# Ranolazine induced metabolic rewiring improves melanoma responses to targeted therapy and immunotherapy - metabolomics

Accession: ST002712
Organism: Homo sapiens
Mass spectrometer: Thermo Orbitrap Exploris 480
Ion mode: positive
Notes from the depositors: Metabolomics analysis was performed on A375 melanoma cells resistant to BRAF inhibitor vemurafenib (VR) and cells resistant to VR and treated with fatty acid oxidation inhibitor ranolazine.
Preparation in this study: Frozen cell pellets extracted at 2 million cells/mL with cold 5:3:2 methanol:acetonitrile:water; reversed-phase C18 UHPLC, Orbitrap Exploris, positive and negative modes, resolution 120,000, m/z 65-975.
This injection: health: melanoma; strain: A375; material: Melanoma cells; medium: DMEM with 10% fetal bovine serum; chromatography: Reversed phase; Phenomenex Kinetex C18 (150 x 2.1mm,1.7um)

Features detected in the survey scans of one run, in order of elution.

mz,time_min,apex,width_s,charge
502.293,2.18,6.9e4,4,-
125.071,2.19,1.2e5,7,-
135.079,2.19,7.9e4,4,-
108.068,2.19,5.4e4,2,-
135.081,2.19,5.0e4,2,-
102.055,2.19,5.0e4,6,-
494.073,2.19,2.5e5,1,1
100.112,2.19,2.3e5,50,-
531.106,2.19,9.2e4,2,-
373.295,2.19,7.3e4,2,-
616.463,2.19,7.2e4,5,-
314.528,2.19,6.9e4,1,-
398.327,2.19,5.6e4,5,-
391.306,2.19,5.3e4,2,-
586.453,2.19,5.1e4,4,-
114.055,2.19,5.0e4,4,-
313.530,2.20,1.5e5,2,-
99.014,2.20,1.3e5,6,-
227.407,2.20,1.2e5,3,-
201.185,2.20,8.3e4,3,-
71.060,2.20,5.6e4,6,-
112.520,2.20,5.0e4,2,-
406.242,2.20,4.5e4,2,-
128.118,2.20,6.4e5,1,-
99.055,2.20,6.4e5,1,-
126.103,2.20,5.5e5,1,-
111.092,2.20,5.0e5,1,-
179.107,2.20,4.0e5,2,-
123.079,2.20,2.2e5,3,-
95.061,2.20,1.9e5,4,-
98.071,2.20,1.8e5,1,-
138.103,2.20,1.4e5,4,-
584.322,2.20,1.2e5,1,-
96.068,2.20,1.2e5,5,-
114.103,2.20,1.1e5,10,-
96.056,2.20,1.1e5,10,-
152.118,2.20,1.1e5,3,-
498.400,2.20,9.2e4,4,-
101.107,2.20,8.2e4,6,-
542.427,2.20,7.3e4,5,-
368.301,2.20,7.2e4,4,-
125.107,2.20,6.9e4,8,-
137.133,2.21,6.2e4,2,-
454.374,2.21,9.3e4,4,-
304.300,2.22,4.7e5,5,1
84.510,2.22,3.3e5,7,-
256.227,2.22,2.3e5,2,-
329.269,2.22,2.3e5,2,1
480.202,2.22,1.7e5,1,-
410.348,2.22,7.1e4,3,-
588.432,2.22,6.1e4,1,-
353.230,2.22,5.3e4,2,-
799.544,2.22,5.2e4,17,2
773.023,2.22,4.8e4,5,-
90.008,2.22,2.8e5,5,-
528.272,2.22,1.2e5,2,-
183.988,2.22,1.1e5,36,-
212.201,2.22,9.3e4,1,-
248.148,2.22,6.6e4,17,-
191.143,2.23,2.1e5,1,-
367.332,2.23,7.5e4,1,-
540.411,2.23,4.7e4,3,-
444.764,2.23,4.6e4,4,-
780.589,2.23,4.6e4,11,-
163.098,2.23,3.9e5,2,-
122.071,2.23,3.4e5,4,-
161.082,2.23,1.8e5,2,-
136.087,2.23,1.7e5,6,-
175.098,2.23,1.0e5,4,-
160.074,2.23,9.2e4,5,-
177.113,2.23,9.0e4,5,-
544.406,2.23,8.6e4,1,-
152.082,2.23,8.6e4,6,-
500.379,2.23,7.9e4,2,-
137.082,2.23,6.9e4,4,-
496.384,2.23,6.1e4,4,-
190.109,2.23,5.7e4,4,-
178.109,2.23,5.5e4,4,-
362.226,2.23,5.5e4,6,-
197.103,2.23,5.2e4,6,-
166.134,2.23,5.2e4,4,-
283.227,2.23,4.9e4,5,-
174.953,2.23,4.8e4,12,-
151.098,2.24,1.9e5,3,-
165.113,2.24,1.5e5,3,-
183.080,2.24,1.2e5,2,-
408.332,2.24,7.0e4,2,-
235.133,2.24,6.7e4,2,-
107.061,2.24,6.6e4,4,-
456.353,2.24,6.3e4,2,-
192.124,2.24,6.0e4,4,-
129.102,2.24,4.9e4,9,-
364.306,2.24,4.8e4,1,-
98.014,2.24,4.6e4,11,-
87.092,2.24,9.5e5,4,-
140.082,2.24,8.0e5,2,-
111.092,2.24,6.2e5,4,-
153.113,2.24,4.0e5,3,-
166.097,2.24,1.6e5,2,-
129.066,2.24,8.9e4,2,-
421.767,2.24,6.0e4,6,-
241.216,2.24,4.8e4,1,-
170.096,2.25,2.9e5,96,-
327.253,2.25,2.1e5,4,1
302.233,2.25,2.0e5,2,-
371.327,2.25,1.8e5,3,-
526.293,2.25,1.6e5,2,-
307.188,2.25,1.3e5,2,-
172.956,2.25,1.3e5,20,-
367.246,2.25,1.3e5,4,-
285.206,2.25,1.1e5,2,-
411.740,2.25,1.0e5,18,-
307.248,2.25,9.0e4,2,-
345.264,2.25,8.7e4,4,-
386.732,2.25,6.9e4,9,-
324.275,2.25,6.4e4,1,-
112.519,2.25,6.3e4,6,-
68.049,2.25,6.0e4,4,-
412.327,2.25,6.0e4,1,-
452.358,2.25,5.8e4,4,-
227.201,2.25,1.4e5,3,-
504.096,2.25,9.5e4,1,-
362.290,2.25,7.8e4,4,-
249.182,2.25,5.9e4,2,-
86.097,2.25,4.8e4,4,-
146.980,2.25,3.9e5,14,-
263.222,2.25,6.3e4,2,-
281.248,2.26,1.6e5,3,-
227.124,2.26,8.3e4,1,-
419.250,2.26,4.7e4,6,-
299.258,2.26,1.9e5,2,1
230.211,2.26,7.3e4,3,-
193.122,2.26,6.6e4,2,-
117.028,2.26,4.8e4,8,-
99.055,2.27,9.3e5,3,-
128.118,2.27,7.8e5,4,1
126.103,2.27,6.7e5,4,-
97.076,2.27,5.8e5,3,-
112.087,2.27,4.0e5,4,-
113.107,2.27,2.3e5,4,-
115.050,2.27,2.1e5,1,-
167.070,2.27,1.5e5,2,-
138.066,2.27,1.1e5,4,-
148.087,2.27,7.7e4,7,-
135.079,2.27,7.7e4,4,-
141.085,2.27,7.6e4,4,-
120.056,2.27,7.4e4,4,-
154.098,2.27,6.9e4,6,-
131.035,2.27,6.3e4,12,-
181.108,2.27,5.5e4,2,-
82.053,2.27,4.6e4,3,-
197.154,2.27,4.6e4,7,-
278.132,2.27,4.5e4,35,-
199.169,2.27,8.4e4,2,-
149.023,2.27,8.4e4,2,-
279.159,2.27,7.1e4,2,-
141.959,2.28,6.8e5,45,-
182.009,2.28,2.7e5,2,-
180.990,2.28,1.3e5,45,-
322.259,2.28,7.0e4,11,-
468.390,2.28,6.8e4,5,-
612.182,2.28,6.0e4,11,-
424.363,2.28,5.4e4,3,-
512.416,2.28,4.9e4,3,-
196.156,2.28,6.5e4,4,-
157.097,2.28,5.0e4,15,-
139.963,2.28,4.6e4,36,-
99.055,2.29,7.2e5,1,-
179.093,2.29,3.0e5,2,-
194.140,2.29,1.0e5,2,-
180.124,2.29,6.9e4,3,-
392.732,2.29,5.5e4,8,-
186.185,2.29,5.3e4,4,-
132.035,2.29,4.6e4,8,-
800.551,2.29,5.5e4,7,-
129.536,2.29,5.3e4,4,-
112.520,2.30,7.8e4,4,-
788.045,2.30,5.2e4,6,-
754.567,2.30,4.6e4,2,-
205.017,2.30,3.6e5,28,-
163.991,2.30,3.0e5,28,-
502.293,2.30,1.9e5,2,1
139.988,2.30,1.9e5,33,-
207.018,2.30,1.3e5,20,-
255.232,2.30,9.2e4,3,-
327.214,2.30,7.6e4,6,-
155.994,2.30,7.3e4,9,-
354.285,2.30,7.1e4,2,-
400.242,2.30,6.0e4,16,-
772.522,2.30,5.4e4,6,-
403.743,2.30,5.4e4,6,-
157.050,2.30,5.3e4,19,-
414.254,2.31,6.4e4,5,-
558.422,2.31,6.0e4,2,-
819.610,2.31,5.3e4,2,-
464.207,2.31,7.9e5,2,1
447.180,2.31,4.5e5,2,1
178.068,2.31,5.8e4,1,-
111.092,2.32,7.6e5,1,-
126.103,2.32,6.9e5,1,-
97.076,2.32,6.1e5,1,-
112.087,2.32,5.2e5,2,-
153.113,2.32,4.8e5,2,-
163.098,2.32,4.5e5,2,-
526.223,2.32,4.5e5,2,1
490.223,2.32,3.0e5,1,-
99.092,2.32,3.0e5,1,-
138.103,2.32,2.5e5,1,-
151.098,2.32,2.4e5,2,-
95.060,2.32,2.1e5,2,-
136.087,2.32,2.0e5,1,-
70.065,2.32,1.9e5,1,-
152.118,2.32,1.7e5,2,-
140.118,2.32,1.7e5,2,-
72.081,2.32,1.6e5,2,-
101.107,2.32,1.4e5,4,-
469.162,2.32,1.1e5,1,-
154.134,2.32,1.1e5,7,-
139.098,2.32,6.8e4,2,-
341.138,2.32,6.5e4,1,-
138.066,2.32,6.2e4,2,-
174.090,2.32,5.2e4,1,-
86.097,2.32,5.0e4,10,-
179.093,2.32,3.1e5,2,-
155.129,2.32,2.5e5,2,-
165.113,2.32,2.0e5,2,-
167.129,2.32,1.9e5,2,-
114.103,2.32,1.5e5,2,-
169.145,2.32,1.3e5,2,-
142.134,2.32,9.0e4,2,-
150.103,2.32,9.0e4,2,-
181.145,2.32,8.3e4,2,-
514.395,2.32,6.9e4,2,-
196.156,2.32,6.6e4,4,-
166.134,2.32,6.0e4,6,-
197.103,2.32,5.0e4,1,-
470.369,2.33,9.8e4,2,-
209.154,2.33,2.8e5,1,1
554.288,2.33,2.4e5,2,1
84.510,2.33,2.2e5,2,-
280.264,2.33,1.8e5,4,-
610.184,2.33,1.6e5,12,-
426.343,2.33,1.2e5,1,-
387.272,2.33,6.0e4,1,-
394.743,2.33,5.0e4,2,-
101.071,2.34,7.3e5,1,-
122.071,2.34,3.4e5,1,-
101.035,2.34,3.3e5,1,-
129.066,2.34,2.4e5,3,-
131.082,2.34,2.3e5,2,-
401.341,2.34,2.0e5,3,-
84.064,2.34,1.9e5,3,-
115.050,2.34,1.6e5,5,-
382.316,2.34,1.6e5,2,-
76.039,2.34,1.5e5,1,-
103.087,2.34,1.4e5,4,-
159.969,2.34,9.8e4,31,-
117.066,2.34,8.5e4,2,-
82.053,2.34,7.9e4,2,-
71.060,2.34,7.0e4,2,-
783.069,2.34,4.8e4,5,-
73.076,2.34,4.6e4,5,-
111.522,2.34,2.0e5,27,-
338.290,2.34,1.5e5,2,-
321.264,2.34,7.1e4,1,-
299.219,2.34,1.0e5,2,-
345.185,2.34,5.0e4,1,-
289.674,2.34,4.9e4,2,-
243.135,2.34,4.6e4,1,-
109.023,2.35,6.1e5,14,-
146.980,2.35,5.4e5,6,-
267.172,2.35,3.3e5,1,1
131.534,2.35,3.1e5,20,-
90.008,2.35,2.7e5,15,-
277.237,2.35,1.8e5,1,-
294.264,2.35,1.6e5,2,-
343.245,2.35,7.8e4,1,-
417.345,2.35,3.4e5,2,1
235.169,2.35,2.4e5,1,-
198.185,2.35,2.2e5,2,2
219.195,2.35,1.4e5,1,-
340.357,2.35,1.3e5,5,1
194.140,2.35,1.0e5,7,-
179.129,2.35,1.0e5,7,-
611.185,2.35,8.0e4,12,-
178.109,2.35,7.0e4,6,-
402.345,2.35,5.7e4,3,-
111.092,2.36,5.0e5,2,-
101.071,2.36,3.9e5,2,-
153.113,2.36,3.3e5,2,-
98.071,2.36,2.4e5,2,-
155.129,2.36,1.9e5,2,-
100.039,2.36,1.6e5,2,-
167.129,2.36,1.6e5,2,-
165.113,2.36,1.6e5,2,-
86.079,2.36,1.5e5,4,-
169.145,2.36,1.4e5,5,-
72.044,2.36,1.4e5,5,-
96.056,2.36,1.3e5,3,-
142.098,2.36,6.7e4,3,-
619.361,2.36,5.7e4,7,-
181.108,2.36,4.5e4,6,-
226.614,2.36,6.3e4,1,-
544.863,2.36,4.7e4,1,-
831.571,2.36,4.6e4,7,-
206.101,2.37,2.4e5,1,-
188.000,2.37,1.8e5,2,-
204.138,2.37,9.2e4,1,-
397.292,2.37,8.5e4,5,-
84.510,2.37,2.3e5,2,-
357.300,2.37,2.0e5,2,-
330.264,2.37,1.0e5,3,-
528.309,2.37,8.0e4,4,-
365.136,2.38,1.8e5,2,-
615.409,2.38,1.1e5,6,-
335.219,2.38,9.1e4,2,-
343.154,2.38,8.0e4,1,-
163.075,2.38,6.8e4,2,-
298.347,2.38,6.5e4,7,-
313.143,2.38,6.2e4,1,-
752.520,2.38,5.1e4,3,-
805.556,2.38,4.7e4,5,-
355.284,2.38,8.1e5,2,1
262.163,2.38,5.5e5,4,2
282.676,2.38,1.6e5,4,-
676.421,2.38,5.8e4,9,-
431.179,2.38,4.8e4,2,-
414.306,2.39,5.9e4,2,-
586.910,2.39,4.6e4,3,-
660.490,2.39,1.8e5,2,1
666.552,2.39,5.8e4,3,-
421.233,2.40,5.6e5,1,1
530.288,2.40,3.2e5,2,1
616.463,2.40,3.1e5,2,1
200.201,2.40,1.0e5,2,-
306.264,2.40,8.8e4,2,-
600.926,2.40,7.6e4,5,2
383.204,2.40,6.4e4,3,-
163.098,2.40,6.4e5,5,-
95.061,2.40,3.1e5,2,-
122.071,2.40,2.7e5,3,-
161.082,2.40,1.8e5,8,-
176.106,2.40,1.5e5,2,-
202.109,2.40,1.4e5,3,-
160.074,2.40,1.2e5,4,-
108.068,2.40,7.4e4,7,-
152.082,2.40,7.3e4,3,-
71.060,2.40,6.7e4,8,-
444.332,2.40,6.5e4,1,-
174.090,2.40,6.4e4,3,-
197.103,2.40,6.3e4,2,-
300.290,2.40,6.3e4,6,-
162.090,2.40,5.8e4,3,-
193.145,2.40,5.2e4,7,-
165.077,2.40,5.1e4,6,-
139.123,2.40,4.9e4,6,-
572.437,2.41,4.4e5,1,1
91.505,2.41,1.0e5,24,-
577.392,2.41,9.2e4,1,-
400.306,2.41,6.2e4,1,-
146.980,2.41,6.8e5,3,1
184.986,2.41,5.0e5,10,-
528.411,2.41,4.6e5,2,1
90.507,2.41,2.8e5,11,-
112.520,2.41,1.1e5,2,-
430.748,2.41,4.8e4,5,-
97.076,2.42,4.3e5,2,-
70.065,2.42,2.0e5,1,-
227.410,2.42,1.4e5,5,-
149.023,2.42,4.6e5,1,1
82.053,2.42,9.9e4,5,-
533.366,2.42,6.6e4,2,-
484.385,2.43,5.8e5,2,1
489.340,2.43,9.4e4,2,-
208.069,2.43,8.0e4,2,-
440.358,2.43,7.9e5,1,1
445.314,2.43,2.5e5,1,1
205.086,2.43,1.2e5,1,-
258.243,2.43,8.9e4,3,-
777.562,2.43,4.5e4,8,-
401.287,2.43,3.7e5,2,1
141.983,2.43,8.3e4,26,-
269.247,2.43,6.1e4,3,-
396.332,2.44,8.0e5,2,1
146.980,2.44,5.7e5,1,-
379.306,2.44,6.4e4,1,-
390.322,2.44,8.0e5,3,1
352.306,2.44,6.2e5,2,1
373.295,2.44,4.5e5,3,1
357.261,2.44,3.1e5,2,1
335.279,2.44,2.8e5,2,1
308.280,2.45,3.6e5,2,1
291.253,2.45,2.9e5,2,1
313.235,2.45,2.3e5,2,1
234.624,2.45,1.1e5,3,-
411.251,2.45,5.4e4,5,-
209.013,2.45,5.7e4,19,-
400.342,2.45,4.5e4,11,-
146.980,2.46,7.4e5,6,-
184.986,2.46,5.5e5,3,1
